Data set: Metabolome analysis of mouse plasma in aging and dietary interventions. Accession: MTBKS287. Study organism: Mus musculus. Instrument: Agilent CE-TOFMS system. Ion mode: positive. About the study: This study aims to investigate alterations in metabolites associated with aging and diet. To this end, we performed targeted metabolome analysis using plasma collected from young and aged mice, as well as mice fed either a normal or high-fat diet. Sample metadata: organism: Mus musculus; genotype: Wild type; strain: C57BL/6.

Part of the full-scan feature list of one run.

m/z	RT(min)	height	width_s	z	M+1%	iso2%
64.021	34.27	2.9e3	45	-	-	-
83.035	34.27	2.3e3	69	-	-	-
107.072	34.28	3.6e3	47	-	-	-
66.296	34.29	6.9e3	7	-	-	-
161.058	34.30	4.4e3	65	-	-	-
66.761	34.30	3.9e3	7	-	-	-
443.342	34.30	3.8e3	7	-	-	-
66.954	34.30	3.1e3	7	-	-	-
385.290	34.30	2.3e3	8	-	-	-
68.021	34.32	4.2e3	7	-	-	-
97.172	34.34	7.8e3	79	-	-	-
135.028	34.34	3.9e3	48	-	-	-
163.992	34.34	2.7e3	15	-	-	-
116.996	34.35	5.3e3	13	-	-	-
413.322	34.35	3.5e3	66	-	-	-
137.032	34.35	2.8e3	230	-	-	-
66.230	34.38	8.1e3	5	-	-	-
162.995	34.38	4.0e3	16	-	-	-
66.907	34.38	3.3e3	7	-	-	-
66.314	34.40	6.8e3	9	-	-	-
311.254	34.45	4.5e3	10	-	-	-
66.277	34.46	7.2e3	7	-	-	-
66.997	34.46	3.1e3	5	-	-	-
66.460	34.47	5.5e3	7	-	-	-
182.032	34.47	3.1e3	23	-	-	-
66.709	34.48	4.0e3	5	-	-	-
267.228	34.48	2.3e3	17	-	-	-
83.149	34.49	2.4e3	11	-	-	-
125.039	34.50	2.5e3	19	-	-	-
487.365	34.53	2.8e3	3	-	-	-
66.851	34.54	3.6e3	5	-	-	-
66.969	34.54	3.2e3	5	-	-	-
67.342	34.56	2.4e3	4	-	-	-
413.330	34.57	3.2e3	9	-	-	-
182.037	34.57	2.8e3	5	-	-	-
65.977	34.58	9.0e3	5	-	-	-
385.290	34.58	2.6e3	15	-	-	-
311.260	34.59	4.2e3	17	-	-	-
355.287	34.60	5.8e3	5	-	-	-
51.106	34.60	2.4e3	112	-	-	-
251.073	34.62	2.7e3	44	-	-	-
311.254	34.63	4.3e3	7	-	-	-
87.082	34.63	2.6e3	36	-	-	-
93.019	34.66	7.1e3	1596	-	-	-
162.995	34.66	3.5e3	7	-	-	-
182.032	34.66	2.8e3	5	-	-	-
66.568	34.67	5.0e3	8	-	-	-
219.054	34.68	4.3e3	73	-	-	-
179.030	34.68	3.8e3	62	-	-	-
162.990	34.68	3.5e3	7	-	-	-
64.980	34.68	2.6e3	10	-	-	-
487.365	34.69	2.9e3	9	-	-	-
67.021	34.70	3.3e3	7	-	-	-
64.858	34.72	2.3e3	4	-	-	-
93.092	34.73	4.9e3	49	-	-	-
66.549	34.73	4.7e3	8	-	-	-
67.200	34.74	2.9e3	5	-	-	-
66.469	34.75	5.4e3	4	-	-	-
311.253	34.75	4.7e3	12	-	-	-
66.902	34.76	3.3e3	5	-	-	-
182.032	34.76	2.9e3	5	-	-	-
125.039	34.76	2.4e3	4	-	-	-
116.986	34.77	3.9e3	3	-	-	-
67.285	34.77	2.7e3	5	-	-	-
83.149	34.77	2.7e3	4	-	-	-
116.996	34.82	4.6e3	5	-	-	-
68.023	34.82	4.0e3	5	-	-	-
251.072	34.85	2.9e3	14	-	-	-
67.228	34.86	2.8e3	3	-	-	-
487.357	34.87	2.7e3	16	-	-	-
66.352	34.88	6.5e3	7	-	-	-
203.072	34.88	3.5e3	43	-	-	-
66.370	34.89	6.2e3	5	-	-	-
68.998	34.89	5.5e3	55	-	-	-
162.995	34.89	3.6e3	7	-	-	-
68.067	34.89	2.7e3	6	-	-	-
165.008	34.89	2.7e3	10	-	-	-
64.914	34.89	2.3e3	6	-	-	-
125.039	34.92	2.8e3	11	-	-	-
129.032	34.93	1.1e4	35	-	-	-
66.756	34.94	3.9e3	6	-	-	-
66.672	34.96	4.1e3	4	-	-	-
66.789	34.96	3.7e3	6	-	-	-
182.037	34.96	2.8e3	6	-	-	-
64.017	34.96	2.6e3	13	-	-	-
162.991	34.98	3.1e3	4	-	-	-
179.036	34.99	3.3e3	9	-	-	-
116.986	35.02	2.4e3	7	-	-	-
83.149	35.04	2.4e3	20	-	-	-
169.045	35.05	4.3e3	10	-	-	-
163.020	35.05	4.1e3	6	-	-	-
183.215	35.05	2.5e3	15	-	-	-
177.011	35.06	9.3e3	10	-	-	-
195.044	35.06	8.9e3	7	-	-	-
189.058	35.06	4.2e3	4	-	-	-
385.297	35.06	2.7e3	34	-	-	-
67.266	35.06	2.6e3	6	-	-	-
162.034	35.06	2.4e3	8	-	-	-
161.032	35.07	8.3e3	4	-	-	-
251.110	35.07	2.5e3	3	-	-	-
253.077	35.08	1.2e4	8	1	22	-
112.027	35.08	8.4e3	20	-	-	-
269.058	35.10	1.2e4	7	1	12	-
65.968	35.10	8.7e3	7	-	-	-
311.254	35.10	7.2e3	9	1	21	-
179.079	35.10	4.5e3	8	-	-	-
67.162	35.10	3.5e3	6	-	-	-
67.181	35.10	3.0e3	5	-	-	-
66.019	35.13	8.2e3	7	-	-	-
171.090	35.13	4.4e3	13	-	-	-
644.011	35.14	9.1e3	16	1	18	-
67.025	35.14	3.0e3	5	-	-	-
310.236	35.15	4.3e3	45	-	-	-
297.244	35.15	4.2e3	23	-	-	-
104.041	35.16	4.5e3	29	-	-	-
165.541	35.16	2.3e3	16	-	-	-
197.086	35.17	1.4e4	21	2	18	-
197.224	35.17	2.3e3	7	-	-	-
355.280	35.18	7.0e3	40	-	-	-
212.063	35.18	4.9e3	21	-	-	-
166.042	35.18	3.0e3	17	-	-	-
426.218	35.18	2.9e3	24	-	-	-
126.079	35.18	2.8e3	7	-	-	-
205.079	35.18	2.6e3	7	-	-	-
150.564	35.19	1.1e4	25	1	14	-
213.064	35.19	4.9e3	14	-	-	-
413.330	35.19	3.6e3	11	-	-	-
66.295	35.22	6.2e3	5	-	-	-
66.432	35.22	5.1e3	8	-	-	-
151.094	35.23	5.7e3	73	-	-	-
194.072	35.24	1.4e4	19	-	-	-
66.230	35.24	7.0e3	5	-	-	-
487.365	35.24	3.1e3	15	-	-	-
115.489	35.24	2.8e3	5	-	-	-
241.105	35.25	3.1e3	7	-	-	-
67.313	35.25	2.3e3	5	-	-	-
65.621	35.26	1.6e4	5	-	-	-
194.077	35.26	1.4e4	7	-	-	-
67.020	35.26	2.8e3	4	-	-	-
443.334	35.27	4.6e3	149	-	-	-
248.086	35.28	9.0e3	33	-	-	-
55.035	35.28	5.7e3	15	-	-	-
194.575	35.28	4.4e3	22	-	-	-
66.535	35.28	4.2e3	4	-	-	-
160.052	35.28	2.8e3	28	-	-	-
211.566	35.28	2.6e3	25	-	-	-
240.097	35.29	1.3e4	34	2	28	-
238.083	35.29	8.0e3	31	-	-	-
284.107	35.29	6.8e3	7	-	-	-
213.071	35.29	3.7e3	8	-	-	-
66.724	35.30	3.4e3	3	-	-	-
115.465	35.32	3.3e3	6	-	-	-
166.548	35.32	2.4e3	20	-	-	-
217.105	35.32	2.3e3	9	-	-	-
103.039	35.33	6.3e3	21	-	-	-
239.080	35.33	3.3e3	9	-	-	-
202.563	35.33	3.2e3	12	-	-	-
413.322	35.34	3.8e3	23	-	-	-
253.083	35.34	3.0e3	4	-	-	-
328.072	35.35	2.5e3	14	-	-	-
284.605	35.35	2.4e3	31	-	-	-
317.085	35.36	6.5e3	29	-	-	-
66.644	35.37	3.6e3	6	-	-	-
297.239	35.37	3.6e3	7	-	-	-
385.283	35.37	3.4e3	7	-	-	-
487.358	35.37	3.1e3	15	-	-	-
241.107	35.37	2.8e3	7	-	-	-
126.021	35.38	1.6e4	20	-	-	-
126.080	35.38	5.7e3	10	-	-	-
193.090	35.38	4.6e3	22	-	-	-
112.031	35.38	3.9e3	5	-	-	-
185.385	35.38	3.1e3	17	-	-	-
77.054	35.38	2.7e3	3	-	-	-
207.089	35.39	1.4e4	26	-	-	-
371.112	35.39	4.1e3	21	-	-	-
123.067	35.39	2.4e3	23	-	-	-
95.060	35.40	1.4e4	23	-	-	-
149.118	35.40	1.4e4	19	-	-	-
65.771	35.40	9.7e3	4	-	-	-
246.073	35.40	8.0e3	29	-	-	-
380.610	35.40	7.0e3	19	-	-	-
352.589	35.40	5.6e3	15	2	38	-
292.099	35.40	4.6e3	17	-	-	-
93.745	35.40	3.9e3	5	-	-	-
202.568	35.40	3.8e3	23	-	-	-
275.098	35.40	3.6e3	18	-	-	-
328.105	35.40	3.2e3	24	-	-	-
205.071	35.40	2.9e3	27	-	-	-
238.582	35.40	2.7e3	27	-	-	-
217.106	35.40	2.5e3	11	-	-	-
283.090	35.42	8.7e3	21	-	-	-
336.104	35.42	4.7e3	25	2	36	-
289.093	35.42	3.4e3	21	-	-	-
93.840	35.42	3.4e3	5	-	-	-
290.585	35.42	3.1e3	19	2	60	-
149.077	35.42	2.4e3	17	-	-	-
135.069	35.42	2.4e3	22	-	-	-
94.264	35.42	2.4e3	8	-	-	-
93.349	35.43	1.1e4	23	-	-	-
66.159	35.43	1.0e4	5	-	-	-
107.072	35.43	5.0e3	53	-	-	-
344.596	35.43	4.9e3	17	2	59	-
128.037	35.43	2.8e3	16	-	-	-
288.077	35.44	5.7e3	18	-	-	-
213.066	35.44	2.6e3	14	-	-	-
76.049	35.45	1.1e4	25	-	-	-
190.077	35.45	4.6e3	21	-	-	-
181.036	35.45	2.6e3	9	-	-	-
413.330	35.46	3.4e3	6	-	-	-
97.031	35.47	7.5e3	22	-	-	-
163.132	35.47	5.6e3	7	-	-	-
443.341	35.47	4.0e3	5	-	-	-
93.951	35.47	2.7e3	3	-	-	-
246.572	35.47	2.7e3	19	-	-	-
245.082	35.47	2.3e3	7	-	-	-
163.063	35.48	1.5e4	22	-	-	-
282.090	35.48	1.3e4	23	2	42	-
384.123	35.48	8.6e3	19	-	-	-
405.100	35.48	7.7e3	19	-	-	-
290.079	35.48	7.1e3	22	-	-	-
201.569	35.48	6.3e3	17	-	-	-
209.559	35.48	5.0e3	19	-	-	-
219.036	35.48	4.0e3	17	-	-	-
297.575	35.48	2.4e3	9	-	-	-
112.068	35.49	2.3e3	25	-	-	-
388.109	35.49	2.3e3	15	-	-	-
352.084	35.50	2.4e3	17	-	-	-
425.109	35.52	4.6e3	19	-	-	-
391.118	35.52	2.6e3	15	-	-	-
218.048	35.53	1.1e4	17	-	-	-
398.112	35.53	7.6e3	15	-	-	-
197.079	35.54	6.5e3	6	-	-	-
66.700	35.54	3.5e3	4	-	-	-
273.168	35.54	2.4e3	19	-	-	-
198.098	35.55	1.5e4	21	-	-	-
295.103	35.55	1.2e4	30	-	-	-
379.618	35.55	3.2e3	15	-	-	-
387.110	35.55	2.4e3	5	-	-	-
163.131	35.56	3.8e3	5	-	-	-
289.586	35.56	2.5e3	16	-	-	-
284.107	35.57	4.9e3	12	-	-	-
387.609	35.57	4.1e3	16	-	-	-
298.081	35.57	3.5e3	32	-	-	-
426.219	35.57	2.9e3	29	-	-	-
66.172	35.58	1.1e4	3	-	-	-
337.091	35.58	6.2e3	31	-	-	-
487.358	35.58	3.1e3	31	-	-	-
296.105	35.59	2.5e3	13	-	-	-
487.365	35.60	3.1e3	16	-	-	-
66.992	35.60	2.9e3	5	-	-	-
66.907	35.62	3.1e3	6	-	-	-
197.224	35.62	2.3e3	14	-	-	-
66.474	35.63	4.9e3	5	-	-	-
183.210	35.63	2.3e3	35	-	-	-
194.072	35.64	1.0e4	14	-	-	-
245.577	35.64	2.5e3	23	-	-	-
66.502	35.65	4.9e3	5	-	-	-
210.063	35.66	4.1e3	7	-	-	-
413.323	35.66	4.0e3	81	-	-	-
215.079	35.66	2.9e3	9	-	-	-
64.979	35.66	2.4e3	5	-	-	-
67.403	35.66	2.4e3	7	-	-	-
66.160	35.67	1.2e4	6	-	-	-
311.254	35.67	7.7e3	18	-	-	-
355.280	35.67	7.4e3	153	-	-	-
67.304	35.67	2.6e3	5	-	-	-
183.215	35.67	2.4e3	9	-	-	-
297.245	35.69	4.6e3	47	1	23	-
385.297	35.69	2.5e3	5	-	-	-
338.267	35.69	2.4e3	45	-	-	-
179.079	35.70	2.9e3	7	-	-	-
171.091	35.72	3.1e3	9	-	-	-
117.043	35.72	2.8e3	7	-	-	-
253.078	35.74	7.0e3	17	1	28	-
67.026	35.74	3.0e3	5	-	-	-
87.043	35.75	8.2e3	14	-	-	-
97.173	35.75	3.5e3	5	-	-	-
87.080	35.75	3.2e3	35	-	-	-
66.936	35.76	3.2e3	5	-	-	-
105.055	35.77	5.0e3	11	-	-	-
97.202	35.77	2.3e3	13	-	-	-
65.841	35.78	1.1e4	5	-	-	-
169.044	35.78	4.0e3	51	-	-	-
133.041	35.79	8.1e3	5	-	-	-
112.027	35.79	6.6e3	18	-	-	-
195.043	35.79	6.6e3	5	-	-	-
66.418	35.79	5.8e3	5	-	-	-
161.038	35.83	9.2e3	27	-	-	-
269.058	35.83	7.3e3	17	-	-	-
385.290	35.83	2.7e3	19	-	-	-
135.033	35.83	2.3e3	6	-	-	-
55.037	35.84	1.1e4	34	-	-	-
177.011	35.84	9.7e3	25	-	-	-
179.072	35.84	3.0e3	8	-	-	-
189.052	35.85	4.4e3	22	-	-	-
68.072	35.85	2.8e3	5	-	-	-
67.446	35.85	2.4e3	5	-	-	-
65.752	35.86	1.4e4	6	-	-	-
65.986	35.87	8.9e3	3	-	-	-
163.020	35.88	3.6e3	21	-	-	-
158.082	35.89	4.0e3	12	-	-	-
65.869	35.90	1.1e4	5	-	-	-
66.733	35.92	4.1e3	5	-	-	-
253.083	35.92	3.8e3	7	-	-	-
97.170	35.93	7.3e3	6	-	-	-
83.149	35.93	2.6e3	17	-	-	-
68.020	35.94	4.0e3	19	-	-	-
66.917	35.94	3.4e3	5	-	-	-
116.986	35.95	3.1e3	15	-	-	-
197.229	35.95	2.4e3	47	-	-	-
66.352	35.96	6.1e3	5	-	-	-
311.260	35.96	5.2e3	12	-	-	-
183.211	35.97	2.3e3	5	-	-	-
107.072	35.99	3.6e3	11	-	-	-
67.190	36.00	3.1e3	5	-	-	-
66.955	36.00	3.1e3	4	-	-	-
66.525	36.02	5.2e3	5	-	-	-
66.160	36.03	1.3e4	25	-	-	-
195.032	36.03	6.6e3	16	-	-	-
152.047	36.03	2.8e3	39	-	-	-
125.079	36.03	2.7e3	7	-	-	-
93.019	36.04	6.7e3	47	-	-	-
66.024	36.06	8.4e3	8	-	-	-
311.254	36.06	5.1e3	42	-	-	-
67.408	36.06	2.4e3	5	-	-	-
183.215	36.06	2.3e3	5	-	-	-
487.365	36.07	2.9e3	9	-	-	-
94.061	36.08	2.3e3	8	-	-	-
66.502	36.09	5.4e3	3	-	-	-
66.766	36.12	3.7e3	6	-	-	-
66.794	36.12	3.5e3	6	-	-	-
385.290	36.12	2.5e3	14	-	-	-
179.036	36.13	3.4e3	15	-	-	-
163.024	36.13	3.0e3	15	-	-	-
107.069	36.14	3.7e3	5	-	-	-
219.054	36.14	3.5e3	23	-	-	-
162.991	36.14	3.3e3	23	-	-	-
487.357	36.14	2.8e3	3	-	-	-
107.072	36.15	3.6e3	12	-	-	-
68.071	36.17	3.0e3	5	-	-	-
161.047	36.19	5.0e3	11	-	-	-
359.238	36.19	2.7e3	8	1	26	-
67.238	36.22	2.9e3	6	-	-	-
66.785	36.23	3.5e3	5	-	-	-
165.063	36.24	6.7e3	35	-	-	-
134.997	36.24	5.8e3	27	-	-	-
153.007	36.24	5.4e3	34	-	-	-
84.962	36.24	2.6e3	29	-	-	-
203.072	36.24	2.4e3	11	-	-	-
179.031	36.25	3.1e3	8	-	-	-
134.038	36.25	3.1e3	30	-	-	-
297.238	36.25	2.5e3	6	-	-	-
137.032	36.25	2.4e3	34	-	-	-
359.245	36.26	3.1e3	9	-	-	-
64.019	36.26	2.5e3	10	-	-	-
97.172	36.28	3.6e3	39	-	-	-
66.851	36.30	3.3e3	5	-	-	-
87.083	36.30	2.5e3	39	-	-	-
68.017	36.33	3.7e3	22	-	-	-
67.166	36.33	3.3e3	4	-	-	-
385.297	36.33	2.3e3	9	-	-	-
107.069	36.34	3.6e3	7	-	-	-
359.238	36.34	2.6e3	8	-	-	-
135.001	36.35	4.7e3	9	-	-	-
135.028	36.35	3.3e3	31	-	-	-
209.043	36.35	2.3e3	8	-	-	-
134.034	36.35	2.3e3	13	-	-	-
183.210	36.38	2.6e3	18	-	-	-
66.427	36.40	5.6e3	4	-	-	-
267.227	36.40	2.6e3	8	-	-	-
487.365	36.42	2.9e3	18	1	31	-
69.055	36.43	7.9e3	151	-	-	-
211.036	36.43	2.6e3	5	-	-	-
177.022	36.43	2.4e3	27	-	-	-
67.233	36.45	2.7e3	5	-	-	-
191.039	36.47	8.3e3	13	-	-	-
207.032	36.47	5.7e3	17	-	-	-
174.993	36.47	5.1e3	26	-	-	-
237.046	36.47	4.2e3	6	-	-	-
177.058	36.47	3.3e3	7	-	-	-
156.037	36.47	3.2e3	16	-	-	-
211.041	36.47	2.4e3	20	-	-	-
66.898	36.48	3.5e3	7	-	-	-
66.437	36.50	5.6e3	8	-	-	-
66.671	36.50	4.2e3	6	-	-	-
109.051	36.50	3.6e3	18	-	-	-
249.088	36.52	4.2e3	23	-	-	-
66.024	36.53	8.4e3	8	-	-	-
63.045	36.53	5.7e3	18	-	-	-
77.062	36.53	2.8e3	22	-	-	-
67.266	36.53	2.5e3	5	-	-	-
295.065	36.54	1.5e4	13	-	-	-
203.054	36.54	7.1e3	13	-	-	-
66.752	36.54	3.8e3	5	-	-	-
131.032	36.54	3.0e3	19	-	-	-
199.072	36.54	2.4e3	25	-	-	-
205.031	36.55	1.1e4	15	-	-	-
181.062	36.55	8.8e3	3	-	-	-
223.041	36.55	5.5e3	14	-	-	-
187.038	36.55	5.4e3	21	-	-	-
